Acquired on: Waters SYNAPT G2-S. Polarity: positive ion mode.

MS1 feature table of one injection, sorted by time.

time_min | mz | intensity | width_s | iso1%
8.26 | 240.229 | 2.2e2 | 24 | -
8.34 | 402.355 | 1.4e3 | 13 | -
8.34 | 117.959 | 1.2e3 | 132 | -
8.34 | 329.208 | 9.5e2 | 33 | -
8.34 | 143.981 | 6.6e2 | 92 | -
8.34 | 393.222 | 6.4e2 | 16 | -
8.34 | 321.203 | 4.6e2 | 31 | -
8.34 | 230.139 | 4.4e2 | 21 | -
8.34 | 437.348 | 4.3e2 | 12 | -
8.34 | 125.091 | 3.0e2 | 59 | -
8.34 | 109.076 | 2.4e2 | 36 | -
8.34 | 109.100 | 1.8e2 | 36 | -
8.34 | 333.152 | 1.7e2 | 28 | -
8.40 | 304.299 | 1.5e3 | 24 | -
8.40 | 174.090 | 3.9e2 | 84 | -
8.40 | 319.224 | 3.6e2 | 69 | -
8.40 | 235.206 | 3.4e2 | 48 | -
8.40 | 398.243 | 3.3e2 | 28 | -
8.40 | 386.180 | 3.2e2 | 48 | -
8.40 | 125.964 | 1.4e2 | 56 | -
8.47 | 263.197 | 1.2e3 | 20 | -
8.47 | 293.207 | 9.0e2 | 24 | -
8.47 | 125.107 | 3.8e2 | 64 | -
8.53 | 165.991 | 8.7e2 | 99 | -
8.53 | 157.084 | 3.4e2 | 15 | -
8.53 | 110.072 | 1.9e2 | 23 | -
8.59 | 335.218 | 1.5e3 | 15 | -
8.59 | 163.075 | 1.2e3 | 12 | -
8.59 | 215.889 | 6.2e2 | 89 | -
8.59 | 383.306 | 5.6e2 | 16 | -
8.59 | 101.958 | 3.6e2 | 36 | -
8.67 | 395.238 | 1.3e3 | 20 | -
8.67 | 140.991 | 4.7e2 | 53 | -
8.73 | 126.960 | 1.3e3 | 92 | -
8.73 | 279.193 | 1.1e3 | 25 | -
8.73 | 430.386 | 8.8e2 | 28 | -
8.73 | 133.086 | 3.6e2 | 36 | -
8.73 | 519.327 | 3.4e2 | 45 | -
8.81 | 757.432 | 1.4e3 | 17 | -
8.81 | 277.214 | 1.2e3 | 21 | -
8.81 | 142.985 | 3.5e2 | 104 | -
8.86 | 331.210 | 4.4e2 | 45 | -
8.86 | 181.072 | 4.0e2 | 124 | -
8.86 | 167.986 | 3.7e2 | 152 | -
8.94 | 295.187 | 3.8e2 | 33 | -
9.00 | 473.343 | 1.4e3 | 12 | -
9.00 | 550.431 | 1.2e3 | 23 | -
9.00 | 345.236 | 9.8e2 | 15 | -
9.00 | 243.883 | 7.2e2 | 112 | -
9.00 | 116.971 | 2.8e2 | 23 | -
9.06 | 247.241 | 5.1e2 | 15 | -
9.06 | 233.077 | 4.7e2 | 45 | -
9.06 | 663.457 | 4.0e2 | 20 | -
9.14 | 282.278 | 1.4e3 | 17 | -
9.14 | 399.212 | 1.2e3 | 17 | -
9.14 | 339.157 | 4.4e2 | 35 | -
9.14 | 136.049 | 3.3e2 | 61 | -
9.20 | 305.244 | 1.5e3 | 21 | -
9.20 | 575.410 | 1.0e3 | 17 | -
9.20 | 331.206 | 9.0e2 | 40 | -
9.20 | 619.437 | 7.1e2 | 37 | -
9.20 | 635.410 | 4.2e2 | 28 | -
9.20 | 580.418 | 3.0e2 | 17 | -
9.28 | 677.480 | 9.6e2 | 17 | -
9.28 | 517.369 | 9.2e2 | 21 | -
9.28 | 399.270 | 8.1e2 | 21 | -
9.28 | 120.080 | 2.8e2 | 28 | -
9.34 | 535.321 | 1.5e3 | 12 | -
9.34 | 151.096 | 8.8e2 | 28 | -
9.34 | 622.468 | 7.5e2 | 28 | 42
9.34 | 321.239 | 5.9e2 | 35 | -
9.34 | 228.231 | 4.1e2 | 88 | -
9.34 | 360.362 | 4.0e2 | 153 | -
9.34 | 413.286 | 3.8e2 | 41 | -
9.34 | 172.152 | 3.6e2 | 50 | -
9.34 | 305.155 | 2.8e2 | 28 | -
9.41 | 355.244 | 9.5e2 | 24 | -
9.41 | 220.111 | 8.2e2 | 45 | -
9.41 | 691.492 | 6.8e2 | 17 | -
9.41 | 497.392 | 5.1e2 | 17 | -
9.41 | 157.083 | 4.5e2 | 43 | -
9.41 | 195.123 | 4.0e2 | 93 | -
9.41 | 751.509 | 3.2e2 | 32 | -
9.41 | 162.906 | 2.7e2 | 25 | -
9.41 | 591.387 | 2.6e2 | 28 | -
9.47 | 284.813 | 9.6e2 | 52 | -
9.47 | 735.517 | 8.5e2 | 20 | -
9.47 | 637.302 | 7.5e2 | 12 | -
9.47 | 343.073 | 7.1e2 | 20 | -
9.47 | 595.338 | 6.2e2 | 20 | -
9.47 | 467.295 | 5.3e2 | 37 | -
9.47 | 293.172 | 4.8e2 | 48 | -
9.47 | 329.228 | 4.7e2 | 147 | -
9.47 | 242.847 | 4.1e2 | 60 | -
9.47 | 401.141 | 3.3e2 | 37 | -
9.47 | 221.114 | 2.5e2 | 24 | -
9.53 | 383.276 | 1.3e3 | 28 | -
9.53 | 427.302 | 1.1e3 | 28 | -
9.53 | 664.516 | 7.0e2 | 20 | 45
9.53 | 359.104 | 5.7e2 | 37 | -
9.53 | 378.734 | 4.3e2 | 43 | -
9.53 | 185.889 | 3.8e2 | 99 | -
9.53 | 339.248 | 3.5e2 | 41 | -
9.53 | 114.091 | 3.2e2 | 93 | -
9.53 | 245.134 | 3.1e2 | 28 | -
9.61 | 361.148 | 7.5e2 | 25 | -
9.61 | 503.333 | 7.4e2 | 20 | -
9.61 | 459.305 | 6.6e2 | 33 | -
9.61 | 300.788 | 5.3e2 | 68 | -
9.61 | 104.071 | 4.4e2 | 109 | -
9.61 | 346.787 | 4.0e2 | 76 | -
9.61 | 241.177 | 3.4e2 | 41 | -
9.61 | 218.835 | 2.8e2 | 53 | -
9.67 | 282.279 | 1.4e3 | 16 | -
9.67 | 114.066 | 9.6e2 | 76 | -
9.67 | 515.354 | 5.0e2 | 25 | -
9.67 | 207.111 | 4.8e2 | 145 | -
9.67 | 608.783 | 3.8e2 | 28 | -
9.67 | 164.106 | 3.3e2 | 48 | -
9.75 | 270.278 | 1.5e3 | 21 | -
9.75 | 301.074 | 1.4e3 | 249 | -
9.75 | 187.126 | 1.3e3 | 208 | -
9.75 | 216.836 | 1.3e3 | 96 | -
9.75 | 166.084 | 1.1e3 | 93 | -
9.75 | 481.312 | 9.3e2 | 25 | -
9.75 | 353.265 | 9.2e2 | 28 | -
9.75 | 429.238 | 8.8e2 | 43 | -
9.75 | 185.115 | 8.6e2 | 80 | -
9.75 | 326.377 | 8.3e2 | 217 | -
9.75 | 320.863 | 6.4e2 | 99 | -
9.75 | 239.088 | 6.1e2 | 108 | -
9.75 | 609.357 | 5.8e2 | 25 | -
9.75 | 136.022 | 5.1e2 | 84 | -
9.75 | 488.782 | 5.0e2 | 68 | -
9.75 | 540.793 | 4.8e2 | 40 | -
9.75 | 132.078 | 4.5e2 | 101 | -
9.75 | 229.067 | 4.5e2 | 144 | -
9.75 | 745.593 | 4.5e2 | 25 | -
9.75 | 232.811 | 4.3e2 | 25 | -
9.75 | 229.103 | 4.3e2 | 28 | -
9.75 | 351.249 | 4.0e2 | 35 | -
9.75 | 145.105 | 3.7e2 | 76 | -
9.75 | 747.569 | 3.4e2 | 16 | -
9.75 | 343.172 | 2.7e2 | 57 | -
9.75 | 182.894 | 2.7e2 | 36 | -
9.75 | 178.097 | 2.5e2 | 53 | -
9.81 | 261.109 | 1.4e3 | 121 | 24
9.81 | 332.330 | 1.1e3 | 93 | -
9.81 | 268.849 | 1.0e3 | 53 | -
9.81 | 271.151 | 9.3e2 | 244 | -
9.81 | 352.808 | 9.0e2 | 25 | -
9.81 | 405.171 | 8.6e2 | 120 | -
9.81 | 289.125 | 7.2e2 | 61 | -
9.81 | 258.278 | 5.9e2 | 113 | -
9.81 | 565.378 | 5.8e2 | 20 | -
9.81 | 182.057 | 5.6e2 | 56 | -
9.81 | 304.298 | 5.1e2 | 68 | -
9.81 | 259.115 | 4.9e2 | 96 | -
9.81 | 201.862 | 4.3e2 | 63 | -
9.81 | 258.821 | 4.2e2 | 80 | -
9.81 | 189.051 | 3.8e2 | 84 | -
9.81 | 761.573 | 3.8e2 | 33 | -
9.81 | 194.128 | 3.3e2 | 56 | -
9.81 | 640.726 | 3.3e2 | 51 | -
9.81 | 845.690 | 2.5e2 | 28 | -
9.81 | 164.144 | 2.4e2 | 20 | -
9.81 | 279.189 | 2.2e2 | 35 | -
9.89 | 368.775 | 9.2e2 | 32 | -
9.89 | 336.837 | 7.4e2 | 76 | -
9.89 | 385.270 | 7.2e2 | 20 | -
9.89 | 316.761 | 4.6e2 | 45 | -
9.89 | 362.761 | 4.6e2 | 69 | -
9.89 | 384.748 | 3.9e2 | 48 | -
9.89 | 456.837 | 3.9e2 | 60 | -
9.89 | 136.086 | 3.5e2 | 36 | -
9.89 | 524.822 | 3.4e2 | 61 | -
9.89 | 294.938 | 3.3e2 | 43 | -
9.89 | 359.206 | 2.8e2 | 28 | -
9.94 | 199.180 | 1.3e3 | 252 | -
9.94 | 271.187 | 9.9e2 | 232 | -
9.94 | 624.753 | 4.9e2 | 53 | -
9.94 | 168.113 | 4.4e2 | 33 | -
9.94 | 167.118 | 3.6e2 | 51 | -
10.00 | 252.876 | 1.1e3 | 91 | -
10.00 | 472.810 | 6.1e2 | 81 | -
10.00 | 224.029 | 5.5e2 | 216 | -
10.00 | 333.334 | 3.7e2 | 99 | -
10.00 | 202.861 | 3.6e2 | 48 | -
10.00 | 192.137 | 3.2e2 | 61 | -
10.00 | 153.066 | 3.1e2 | 28 | -
10.00 | 427.208 | 3.0e2 | 40 | -
10.00 | 556.763 | 2.4e2 | 56 | -
10.08 | 201.073 | 1.1e3 | 248 | -
10.08 | 466.315 | 7.7e2 | 25 | -
10.08 | 166.108 | 3.3e2 | 36 | -
10.08 | 179.118 | 2.8e2 | 25 | -
10.08 | 577.246 | 2.6e2 | 40 | -
10.08 | 540.800 | 2.5e2 | 20 | -
10.14 | 111.092 | 8.1e2 | 104 | -
10.14 | 226.159 | 5.1e2 | 149 | -
